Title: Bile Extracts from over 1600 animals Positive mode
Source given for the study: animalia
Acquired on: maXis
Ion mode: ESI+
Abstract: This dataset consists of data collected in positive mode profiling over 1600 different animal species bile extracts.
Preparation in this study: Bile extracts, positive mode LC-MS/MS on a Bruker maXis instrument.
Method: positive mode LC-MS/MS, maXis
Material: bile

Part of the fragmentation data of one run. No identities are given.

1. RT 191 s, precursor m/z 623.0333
540.0059 / 999; 623.0308 / 884; 477.9895 / 435; 558.0147 / 337; 393.9689 / 263; 455.9877 / 232; 475.9945 / 205; 413.9788 / 153; 331.9507 / 150; 415.9750 / 130; 541.0076 / 117; 351.9610 / 90; 353.9532 / 75; 175.1175 / 70; 289.9416 / 67; 457.9824 / 58; 333.9503 / 56; 290.9273 / 54; 352.9418 / 52; 329.9576 / 52; 373.9612 / 47; 287.9434 / 46

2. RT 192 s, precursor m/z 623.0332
540.0053 / 999; 623.0328 / 927; 477.9897 / 414; 558.0156 / 342; 455.9904 / 215; 475.9950 / 203; 393.9675 / 199; 413.9760 / 124; 415.9703 / 124; 331.9502 / 108; 541.0042 / 107; 457.9814 / 87; 351.9524 / 74; 289.9417 / 58; 478.9879 / 58; 353.9552 / 56; 559.0205 / 55; 373.9547 / 53; 125.9888 / 52; 290.9283 / 48; 395.9686 / 48; 269.9362 / 44

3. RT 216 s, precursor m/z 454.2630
141.1016 / 999; 169.0979 / 813; 187.1080 / 618; 116.0698 / 471; 284.1599 / 388; 268.1654 / 308; 143.1163 / 209; 170.1001 / 131; 188.1099 / 128; 142.1021 / 124; 226.1215 / 119; 136.0741 / 105; 229.1509 / 102; 120.0786 / 90; 171.1099 / 89; 156.0757 / 75; 129.1001 / 71; 155.0836 / 67; 110.0724 / 66; 147.1094 / 63; 215.1354 / 62; 452.2349 / 62

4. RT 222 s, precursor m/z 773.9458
462.2653 / 999; 480.2756 / 438; 463.2692 / 302; 498.2865 / 289; 337.2505 / 155; 481.2790 / 134; 516.2969 / 113; 499.2910 / 90; 464.2660 / 84; 482.2775 / 40; 338.2535 / 39; 517.3011 / 35; 500.2881 / 26; 319.2401 / 26

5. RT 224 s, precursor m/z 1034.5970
462.2658 / 999; 480.2760 / 486; 498.2867 / 341; 463.2690 / 317; 481.2794 / 156; 516.2969 / 132; 337.2512 / 121; 499.2899 / 108; 464.2672 / 95; 1031.5934 / 89; 1032.5961 / 58; 482.2779 / 47; 517.2997 / 41; 338.2537 / 34; 500.2881 / 34

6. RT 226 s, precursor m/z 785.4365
462.2648 / 999; 480.2758 / 306; 463.2697 / 294; 337.2509 / 183; 498.2872 / 154; 538.2767 / 150; 464.2661 / 90; 484.2350 / 89; 481.2788 / 81; 338.2543 / 56; 539.2812 / 51; 499.2878 / 45; 485.2374 / 43; 516.2980 / 42; 520.2676 / 41; 502.2506 / 38; 319.2381 / 36; 482.2776 / 27; 465.2628 / 24; 540.2737 / 22; 463.1797 / 21

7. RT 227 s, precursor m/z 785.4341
462.2646 / 999; 480.2762 / 316; 463.2696 / 283; 337.2499 / 189; 538.2794 / 164; 498.2881 / 146; 484.2350 / 100; 481.2793 / 97; 464.2669 / 83; 499.2877 / 56; 338.2563 / 51; 539.2788 / 50; 520.2651 / 45; 485.2381 / 42; 502.2507 / 40; 516.2991 / 37; 319.2357 / 26; 540.2740 / 22; 486.2347 / 22; 227.1384 / 21; 482.2753 / 21; 465.2651 / 21

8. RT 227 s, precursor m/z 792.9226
462.2656 / 999; 480.2758 / 327; 463.2698 / 290; 337.2505 / 181; 498.2873 / 161; 500.2131 / 104; 481.2793 / 101; 464.2668 / 89; 554.2421 / 67; 516.2997 / 49; 338.2528 / 45; 518.2225 / 44; 499.2945 / 37; 482.2810 / 28; 319.2353 / 25; 501.2141 / 24

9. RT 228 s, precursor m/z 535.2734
462.2654 / 999; 337.2498 / 318; 500.2147 / 278; 463.2676 / 270; 518.2228 / 168; 464.2651 / 108; 319.2404 / 98; 227.1435 / 84; 501.2160 / 82; 208.0630 / 78; 338.2533 / 75; 480.2749 / 72; 126.0212 / 59; 519.2264 / 59; 520.2554 / 57; 502.2433 / 47; 484.2400 / 42; 481.2425 / 42; 209.1331 / 40; 199.1448 / 36; 213.1643 / 35; 227.1769 / 27

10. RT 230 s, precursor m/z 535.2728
462.2653 / 999; 337.2509 / 326; 500.2146 / 294; 463.2698 / 287; 518.2231 / 198; 501.2191 / 98; 319.2390 / 89; 227.1416 / 82; 338.2551 / 80; 464.2664 / 77; 208.0632 / 71; 126.0207 / 68; 480.2753 / 61; 520.2575 / 55; 519.2238 / 47; 199.1493 / 43; 502.2444 / 41; 227.1777 / 39; 484.2420 / 39; 209.1318 / 37; 213.1663 / 35; 481.2440 / 35

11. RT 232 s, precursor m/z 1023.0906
498.2876 / 999; 462.2655 / 917; 480.2782 / 876; 516.2983 / 556; 499.2913 / 316; 463.2701 / 257; 481.2808 / 228; 1013.5819 / 204; 517.3002 / 185; 1014.5867 / 118; 500.2911 / 99; 464.2701 / 93; 482.2766 / 78; 518.2973 / 68; 1015.5898 / 64; 337.2509 / 63; 1016.5977 / 21; 501.2970 / 21; 506.2790 / 20

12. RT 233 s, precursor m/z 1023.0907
498.2870 / 999; 462.2662 / 941; 480.2756 / 932; 516.2961 / 595; 499.2907 / 288; 481.2788 / 267; 463.2679 / 262; 1013.5821 / 216; 517.3024 / 173; 1014.5916 / 129; 500.2885 / 87; 482.2785 / 85; 464.2661 / 76; 518.2878 / 60; 1015.5790 / 59; 337.2488 / 55; 501.2958 / 38; 508.2865 / 27; 338.2539 / 25; 1016.5872 / 25; 504.2812 / 25; 519.3023 / 24

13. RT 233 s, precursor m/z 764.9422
462.2649 / 999; 480.2766 / 396; 463.2693 / 302; 498.2857 / 238; 337.2508 / 183; 481.2804 / 159; 464.2677 / 104; 499.2906 / 78; 516.2977 / 71; 338.2557 / 47; 482.2789 / 45; 517.3030 / 31; 500.2881 / 30; 465.2635 / 27; 319.2410 / 25; 227.1425 / 21; 126.0211 / 21

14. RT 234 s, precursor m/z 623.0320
540.0061 / 999; 623.0328 / 970; 477.9881 / 411; 558.0167 / 323; 475.9948 / 218; 393.9701 / 218; 455.9873 / 193; 413.9763 / 152; 415.9681 / 139; 541.0122 / 123; 331.9533 / 92; 457.9845 / 88; 351.9592 / 75; 289.9391 / 54; 353.9545 / 53; 290.9290 / 50; 333.9498 / 49; 373.9630 / 49; 559.0168 / 47; 395.9700 / 47; 478.9953 / 46; 269.9348 / 43

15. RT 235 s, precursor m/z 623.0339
623.0311 / 999; 540.0048 / 989; 477.9886 / 425; 558.0173 / 370; 475.9927 / 250; 393.9721 / 230; 455.9866 / 211; 413.9732 / 160; 415.9741 / 156; 331.9528 / 115; 351.9569 / 107; 541.0076 / 106; 457.9814 / 75; 287.9465 / 67; 289.9433 / 65; 269.9378 / 54; 353.9529 / 49; 478.9854 / 48; 290.9267 / 48; 329.9587 / 46; 559.0209 / 44; 333.9503 / 43

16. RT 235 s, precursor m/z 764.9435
462.2652 / 999; 480.2763 / 417; 463.2691 / 306; 498.2864 / 239; 337.2504 / 186; 481.2818 / 132; 464.2665 / 94; 499.2924 / 78; 516.2993 / 78; 338.2545 / 48; 319.2415 / 42; 482.2746 / 36; 500.2898 / 30; 517.3008 / 29; 126.0182 / 25

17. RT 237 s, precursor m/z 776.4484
462.2655 / 999; 480.2760 / 449; 463.2692 / 322; 498.2873 / 263; 337.2506 / 174; 481.2794 / 142; 516.2972 / 105; 464.2668 / 94; 499.2900 / 90; 482.2787 / 46; 338.2545 / 46; 517.3011 / 35; 319.2405 / 31; 500.2883 / 29

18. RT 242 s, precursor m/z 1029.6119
494.2916 / 999; 464.2808 / 355; 495.2947 / 298; 512.3023 / 173; 465.2852 / 106; 496.2924 / 81; 530.3129 / 70; 482.2916 / 52; 513.3063 / 49; 156.0323 / 44; 339.2664 / 34; 466.2821 / 29; 531.3154 / 21

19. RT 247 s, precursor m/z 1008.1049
464.2807 / 999; 482.2920 / 430; 522.2854 / 323; 465.2853 / 297; 498.2862 / 203; 480.2781 / 197; 462.2654 / 178; 500.2988 / 175; 466.2841 / 156; 483.2939 / 137; 516.2972 / 123; 999.6075 / 97; 467.2820 / 93; 523.2861 / 80; 499.2896 / 64; 501.3061 / 60; 484.2919 / 59; 1000.6113 / 55; 463.2706 / 54; 481.2799 / 51; 517.2984 / 45; 468.2860 / 35

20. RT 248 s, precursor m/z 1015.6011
464.2793 / 999; 462.2655 / 904; 480.2768 / 380; 465.2862 / 313; 463.2680 / 269; 498.2880 / 226; 482.2915 / 199; 494.2931 / 184; 337.2503 / 124; 522.2864 / 116; 481.2799 / 113; 466.2791 / 95; 516.2979 / 76; 499.2881 / 71; 495.2929 / 69; 483.2947 / 60; 523.2893 / 60; 504.2760 / 56; 512.2993 / 55; 500.3007 / 49; 524.2914 / 32; 339.2658 / 32

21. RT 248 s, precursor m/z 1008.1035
464.2809 / 999; 482.2920 / 440; 522.2830 / 369; 465.2840 / 361; 480.2775 / 210; 498.2868 / 204; 462.2663 / 194; 466.2819 / 192; 500.3022 / 178; 483.2958 / 146; 516.2993 / 130; 523.2892 / 112; 999.6028 / 93; 467.2818 / 82; 484.2951 / 71; 463.2705 / 60; 1000.6116 / 54; 501.3085 / 53; 499.2878 / 52; 517.3013 / 49; 481.2814 / 49; 468.2891 / 37

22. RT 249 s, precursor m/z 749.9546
464.2807 / 999; 465.2847 / 306; 482.2926 / 120; 466.2827 / 88; 339.2676 / 38; 483.2953 / 38; 500.3014 / 20

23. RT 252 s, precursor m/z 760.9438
464.2809 / 999; 522.2855 / 372; 465.2850 / 305; 462.2647 / 177; 504.2751 / 158; 486.2660 / 148; 523.2873 / 131; 482.2906 / 126; 466.2837 / 109; 480.2785 / 64; 463.2677 / 58; 524.2874 / 49; 505.2782 / 46; 483.2956 / 39; 487.2612 / 35; 339.2673 / 33; 498.2832 / 29; 467.2855 / 27; 500.2941 / 27; 337.2502 / 25; 481.2888 / 22; 148.0042 / 22

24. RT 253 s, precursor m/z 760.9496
464.2805 / 999; 522.2839 / 426; 465.2854 / 315; 504.2744 / 215; 486.2641 / 180; 462.2641 / 154; 523.2899 / 146; 466.2839 / 126; 482.2905 / 118; 463.2710 / 79; 480.2764 / 72; 487.2653 / 56; 483.2981 / 53; 505.2724 / 50; 524.2880 / 36; 500.2963 / 35; 498.2778 / 31; 339.2629 / 30; 337.2507 / 27; 148.0035 / 24; 488.2576 / 24; 481.2752 / 21

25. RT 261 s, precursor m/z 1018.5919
464.2812 / 999; 482.2923 / 454; 465.2842 / 306; 500.3031 / 217; 483.2946 / 156; 466.2839 / 97; 501.3068 / 66; 999.6058 / 61; 462.2639 / 53; 417.3344 / 51; 484.2928 / 45; 952.6588 / 45; 1000.6053 / 44; 498.2869 / 44; 480.2785 / 43; 497.2912 / 30; 399.3273 / 26; 953.6625 / 25; 516.2976 / 24; 397.3102 / 23; 1001.6116 / 23; 502.3052 / 21

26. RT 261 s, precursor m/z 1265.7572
464.2805 / 999; 482.2932 / 776; 500.3031 / 424; 999.5972 / 346; 465.2841 / 330; 483.2924 / 201; 1000.6063 / 193; 501.3109 / 191; 466.2842 / 127; 1001.6129 / 113; 952.6532 / 73; 1032.6073 / 71; 484.2903 / 54; 1000.5012 / 46; 953.6684 / 45; 1002.5709 / 43; 502.3152 / 35; 952.5569 / 33; 502.2858 / 33; 981.6029 / 33; 1033.6144 / 32; 485.3035 / 31

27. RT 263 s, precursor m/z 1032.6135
464.2809 / 999; 482.2921 / 519; 465.2846 / 308; 500.3040 / 265; 417.3346 / 163; 483.2959 / 159; 952.6580 / 107; 497.2911 / 106; 466.2827 / 84; 399.3224 / 76; 501.3051 / 73; 953.6575 / 61; 934.6490 / 51; 484.2908 / 50; 479.2809 / 50; 418.3400 / 47; 1032.6143 / 47; 498.2947 / 42; 533.3154 / 40; 935.6511 / 34; 515.3049 / 27; 999.6043 / 26

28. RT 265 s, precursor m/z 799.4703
417.3345 / 999; 399.3235 / 828; 497.2912 / 343; 418.3376 / 327; 400.3270 / 240; 479.2808 / 182; 498.2949 / 102; 533.3127 / 83; 515.3004 / 68; 435.3451 / 60; 480.2849 / 56; 419.3420 / 53; 401.3296 / 41; 499.2938 / 32; 534.3187 / 27; 516.3053 / 21; 436.3490 / 21

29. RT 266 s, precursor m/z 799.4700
417.3340 / 999; 399.3235 / 814; 418.3376 / 319; 497.2916 / 318; 400.3277 / 244; 479.2814 / 185; 498.2970 / 105; 515.3019 / 74; 533.3145 / 72; 480.2832 / 60; 435.3456 / 59; 419.3398 / 54; 401.3304 / 38; 499.2954 / 35; 534.3179 / 26; 436.3483 / 22; 481.2854 / 21

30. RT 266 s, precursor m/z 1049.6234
464.2813 / 999; 417.3353 / 783; 482.2930 / 603; 497.2919 / 560; 500.3023 / 360; 498.2901 / 296; 399.3253 / 293; 465.2860 / 289; 985.6696 / 253; 533.3137 / 245; 418.3378 / 225; 479.2820 / 223; 952.6595 / 203; 480.2812 / 180; 483.2959 / 160; 515.3039 / 155; 986.6735 / 144; 516.2975 / 130; 953.6607 / 125; 1032.6095 / 110; 435.3432 / 105; 905.7122 / 104
